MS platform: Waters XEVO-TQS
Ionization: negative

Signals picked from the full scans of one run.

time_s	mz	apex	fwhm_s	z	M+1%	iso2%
14	196.572	9.5e5	20	-	-	-
16	136.727	2.2e6	12	-	-	-
16	236.703	1.3e6	10	-	-	-
18	140.759	5.3e6	10	-	-	-
18	140.503	5.1e6	10	-	-	-
18	140.695	5.0e6	8	-	-	-
18	140.567	4.8e6	12	-	-	-
18	140.823	4.7e6	8	-	-	-
18	141.015	4.2e6	8	-	-	-
18	141.143	4.0e6	14	-	-	-
18	140.887	3.5e6	10	-	-	-
18	140.951	2.6e6	41	-	-	-
18	312.741	8.1e5	14	-	-	-
20	140.631	3.3e6	10	-	-	-
20	226.782	1.6e6	12	-	-	-
20	264.865	1.3e6	14	-	-	-
20	231.775	1.0e6	33	-	-	-
20	123.734	8.2e5	29	-	-	-
20	184.859	7.4e5	16	-	-	-
20	118.934	7.4e5	20	-	-	-
22	146.776	7.4e5	18	-	-	-
24	217.501	1.6e6	10	-	-	-
24	228.766	1.3e6	18	-	-	-
24	132.183	1.1e6	12	-	-	-
24	197.148	9.9e5	22	-	-	-
24	203.164	7.5e5	14	-	-	-
24	242.591	7.1e5	14	-	-	-
24	228.638	7.0e5	8	-	-	-
29	184.091	8.8e5	18	-	-	-
31	232.543	2.3e6	14	-	-	-
31	230.814	1.2e6	29	-	-	-
31	228.510	8.6e5	20	-	-	-
33	232.287	2.0e6	12	-	-	-
33	242.975	1.6e6	27	-	-	-
33	223.838	6.8e5	16	-	-	-
35	169.178	8.3e6	14	-	-	-
35	212.701	6.3e6	12	-	-	-
35	213.021	4.3e6	14	-	-	-
35	212.317	2.0e6	12	-	-	-
35	59.857	1.3e6	24	-	-	-
